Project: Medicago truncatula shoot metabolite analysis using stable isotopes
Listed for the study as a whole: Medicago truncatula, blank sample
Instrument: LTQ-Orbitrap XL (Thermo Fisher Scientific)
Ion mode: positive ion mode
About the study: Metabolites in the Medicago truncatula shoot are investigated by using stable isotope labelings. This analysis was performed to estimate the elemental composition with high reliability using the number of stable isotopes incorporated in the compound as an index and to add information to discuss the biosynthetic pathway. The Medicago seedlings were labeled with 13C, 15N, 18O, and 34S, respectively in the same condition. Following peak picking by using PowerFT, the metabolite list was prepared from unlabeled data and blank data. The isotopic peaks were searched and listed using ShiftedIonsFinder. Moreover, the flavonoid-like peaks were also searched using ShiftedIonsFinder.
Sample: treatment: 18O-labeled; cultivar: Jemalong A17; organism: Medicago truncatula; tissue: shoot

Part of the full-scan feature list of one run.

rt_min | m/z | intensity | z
23.32 | 460.228 | 1.9e5 | -
23.32 | 465.184 | 1.7e5 | -
23.32 | 574.297 | 1.6e5 | 1
23.32 | 443.202 | 1.6e5 | -
23.35 | 655.300 | 4.3e5 | 1
23.35 | 653.296 | 2.1e5 | 1
23.39 | 184.003 | 1.1e5 | -
23.42 | 397.196 | 5.6e5 | 1
23.42 | 787.186 | 4.9e5 | 1
23.42 | 793.199 | 3.7e5 | 1
23.42 | 377.181 | 2.2e5 | -
23.42 | 499.148 | 1.5e5 | -
23.42 | 419.177 | 1.2e5 | -
23.42 | 775.211 | 1.2e5 | -
23.42 | 785.182 | 1.1e5 | -
23.45 | 597.209 | 1.6e5 | -
23.45 | 595.205 | 1.2e5 | -
23.45 | 632.247 | 1.1e5 | -
23.49 | 436.218 | 3.8e5 | 1
23.49 | 757.176 | 2.8e5 | 1
23.49 | 237.065 | 2.3e5 | 2
23.49 | 453.205 | 2.0e5 | -
23.49 | 451.218 | 1.8e5 | -
23.49 | 503.119 | 1.7e5 | -
23.49 | 433.171 | 1.5e5 | -
23.49 | 395.192 | 1.5e5 | 1
23.49 | 381.144 | 1.4e5 | 1
23.49 | 430.244 | 1.2e5 | -
23.52 | 373.211 | 6.9e5 | -
23.52 | 213.162 | 2.8e5 | -
23.52 | 211.158 | 2.0e5 | -
23.52 | 675.315 | 1.7e5 | 1
23.52 | 367.153 | 1.5e5 | -
23.52 | 371.207 | 1.3e5 | -
23.52 | 420.273 | 1.1e5 | -
23.56 | 628.315 | 5.2e5 | 2
23.56 | 305.150 | 5.1e5 | 1
23.56 | 329.136 | 2.5e5 | 1
23.56 | 1255.622 | 1.9e5 | 1
23.56 | 557.270 | 1.2e5 | -
23.60 | 525.341 | 2.0e5 | -
23.60 | 385.197 | 1.6e5 | 1
23.60 | 547.323 | 1.4e5 | -
23.60 | 485.285 | 1.4e5 | -
23.60 | 617.236 | 1.0e5 | -
23.63 | 325.153 | 2.8e5 | -
23.63 | 410.229 | 1.8e5 | -
23.63 | 371.132 | 1.8e5 | 2
23.63 | 372.134 | 1.7e5 | -
23.63 | 387.153 | 1.5e5 | -
23.63 | 411.212 | 1.3e5 | 1
23.63 | 323.149 | 1.1e5 | -
23.63 | 393.201 | 1.1e5 | -
23.66 | 699.302 | 4.0e5 | 1
23.66 | 722.314 | 1.7e5 | 1
23.66 | 725.292 | 1.1e5 | -
23.66 | 443.201 | 1.1e5 | -
23.70 | 421.196 | 6.7e5 | 1
23.70 | 230.075 | 3.9e5 | 1
23.70 | 231.050 | 3.3e5 | 1
23.70 | 441.174 | 2.4e5 | 1
23.70 | 517.317 | 2.1e5 | 1
23.70 | 135.117 | 1.9e5 | -
23.70 | 679.370 | 1.8e5 | 1
23.70 | 127.039 | 1.7e5 | -
23.70 | 374.218 | 1.7e5 | -
23.70 | 356.180 | 1.5e5 | -
23.70 | 705.287 | 1.5e5 | -
23.70 | 105.018 | 1.3e5 | -
23.70 | 419.192 | 1.3e5 | 1
23.70 | 967.239 | 1.3e5 | -
23.70 | 696.396 | 1.2e5 | -
23.73 | 457.157 | 4.8e5 | 1
23.73 | 415.161 | 2.5e5 | 1
23.73 | 237.065 | 1.6e5 | -
23.73 | 454.206 | 1.5e5 | -
23.73 | 565.156 | 1.4e5 | -
23.76 | 560.200 | 5.2e5 | 1
23.76 | 543.174 | 4.0e5 | 1
23.76 | 558.196 | 3.4e5 | 1
23.76 | 541.170 | 3.1e5 | 1
23.76 | 388.161 | 2.6e5 | 1
23.76 | 450.198 | 2.3e5 | 1
23.76 | 550.231 | 2.0e5 | 1
23.76 | 548.227 | 1.5e5 | -
23.76 | 393.116 | 1.2e5 | -
23.76 | 507.153 | 1.1e5 | -
23.76 | 563.151 | 1.0e5 | -
23.79 | 291.089 | 1.2e5 | -
23.82 | 273.087 | 6.3e5 | 1
23.82 | 310.071 | 5.8e5 | 2
23.82 | 603.171 | 3.7e5 | 1
23.82 | 564.197 | 2.8e5 | 1
23.82 | 404.156 | 2.6e5 | 1
23.82 | 336.156 | 2.6e5 | 1
23.82 | 245.092 | 2.6e5 | -
23.82 | 598.215 | 2.6e5 | 1
23.82 | 194.545 | 2.2e5 | 2
23.82 | 375.051 | 1.7e5 | -
23.82 | 174.031 | 1.6e5 | 2
